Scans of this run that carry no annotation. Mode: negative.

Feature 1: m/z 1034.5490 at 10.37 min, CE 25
390.977:23
271.195:20
269.113:22
248.959:74
206.762:21
180.972:111
180.897:30
112.984:1000

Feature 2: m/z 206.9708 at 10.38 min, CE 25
206.971:466
164.893:21
162.981:1000
161.044:40
139.005:11
121.028:30
118.991:151
75.002:11

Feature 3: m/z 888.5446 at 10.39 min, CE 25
447.584:37
279.233:51
277.440:36
167.522:35
149.458:35
102.955:1000
98.264:45
90.288:35
88.531:43
82.083:33

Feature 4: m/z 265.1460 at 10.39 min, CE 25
265.146:1000
96.958:59

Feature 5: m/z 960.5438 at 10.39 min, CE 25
520.893:23
451.935:28
208.196:24
174.954:1000
146.959:327
118.964:52
110.941:25
104.952:23

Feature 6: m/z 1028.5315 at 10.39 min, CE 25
778.193:28
634.719:27
619.396:29
242.941:74
174.954:1000
146.959:113
144.896:34

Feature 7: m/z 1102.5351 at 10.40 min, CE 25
461.093:66
248.959:247
180.971:219
180.897:83
112.984:1000

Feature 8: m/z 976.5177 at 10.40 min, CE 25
898.450:67
730.567:66
721.515:64
398.371:61
190.927:488
146.937:1000
102.947:451

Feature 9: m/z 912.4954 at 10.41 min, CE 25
770.561:66
466.115:37
330.253:32
283.263:58
279.230:185
269.730:32
144.900:44
126.903:1000
95.021:33
83.093:32

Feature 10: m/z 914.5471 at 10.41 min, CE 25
770.567:314
389.940:131
388.715:98
359.394:97
349.110:98
283.263:122
279.232:585
128.958:1000
126.903:475
84.052:95

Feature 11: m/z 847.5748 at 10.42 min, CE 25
577.138:607
408.186:776
402.030:586
322.383:630
289.036:736
279.231:1000

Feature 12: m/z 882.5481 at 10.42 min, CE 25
526.566:26
307.371:23
144.056:22
125.850:23
110.931:28
96.958:1000
79.956:42

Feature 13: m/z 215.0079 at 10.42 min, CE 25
215.127:6
215.056:7
215.008:1000
214.969:5
214.960:7

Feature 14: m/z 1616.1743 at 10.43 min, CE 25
830.586:31
771.574:60
770.566:765
508.337:60
490.327:18
283.262:353
283.226:12
280.234:23
279.231:1000
224.068:16
168.042:19
85.618:25

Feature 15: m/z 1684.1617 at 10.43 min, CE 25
881.268:11
770.565:118
424.340:11
283.262:55
279.231:174
230.391:13
166.362:10
112.984:1000
87.657:13

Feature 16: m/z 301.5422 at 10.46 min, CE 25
217.233:821
215.290:955
205.148:1000
126.219:899
98.263:932
78.667:833

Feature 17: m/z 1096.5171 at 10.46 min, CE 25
242.942:311
237.773:55
174.954:1000
146.960:119
110.934:56
83.100:52

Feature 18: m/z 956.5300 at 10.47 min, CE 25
791.621:85
124.038:72
112.984:109
102.955:1000

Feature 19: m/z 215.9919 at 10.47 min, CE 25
215.992:1000
144.007:22

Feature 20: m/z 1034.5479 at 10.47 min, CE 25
362.079:21
248.959:59
248.896:21
180.971:108
180.898:34
136.909:27
112.984:1000

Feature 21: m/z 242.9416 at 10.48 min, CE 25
238.875:15
225.148:40
174.954:1000
174.929:23
146.959:277
141.051:15
125.095:15
110.023:19

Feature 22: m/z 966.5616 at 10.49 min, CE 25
898.494:34
397.697:24
206.885:24
180.971:78
179.160:28
119.095:22
112.984:1000
110.935:40

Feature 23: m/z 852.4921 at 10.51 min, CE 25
784.508:91
767.534:102
716.518:912
452.277:100
369.818:75
304.233:165
303.231:462
284.266:126
281.246:1000
255.230:345
226.978:71

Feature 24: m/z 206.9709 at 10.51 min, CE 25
206.971:474
164.893:65
163.111:14
163.075:16
162.981:1000
161.044:47
139.006:13
121.028:43
118.991:161

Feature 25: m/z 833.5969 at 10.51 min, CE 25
773.575:778
772.578:348
365.222:199
284.266:466
283.262:295
281.239:536
280.234:1000
279.232:902
257.909:201
168.042:252
161.818:166

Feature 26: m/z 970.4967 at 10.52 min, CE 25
834.523:82
766.688:58
766.535:920
570.202:41
530.051:32
480.306:99
303.230:1000
283.262:318
259.240:43
229.898:48
112.984:308
86.897:30

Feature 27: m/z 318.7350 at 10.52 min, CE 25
318.735:1000
301.536:10
79.682:10
76.102:6

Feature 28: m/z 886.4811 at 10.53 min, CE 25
886.491:196
766.538:78
608.016:65
333.103:56
303.230:178
283.263:89
166.795:48
152.163:56
127.955:50
96.958:1000

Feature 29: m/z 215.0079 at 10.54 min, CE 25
215.127:6
215.057:8
215.008:1000
214.959:7

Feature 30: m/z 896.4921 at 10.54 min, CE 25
896.494:1000
848.574:33
584.229:217
564.258:367
518.250:46
433.189:228
413.216:43
403.192:34
303.231:223
298.000:210
283.263:138
279.987:70
223.963:33
196.037:45
176.837:29
164.925:28
126.903:81

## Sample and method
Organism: Mus musculus
MS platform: Thermo Q Exactive Plus Orbitrap
This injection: time: 16 weeks; genotype: wild type; material: liver; method: negative mode, reversed phase C18; treatment: normal diet; chromatography: Reversed phase; ACQUITY UPLC CSH C18 (100 x 2.1mm,1.7um)
Project: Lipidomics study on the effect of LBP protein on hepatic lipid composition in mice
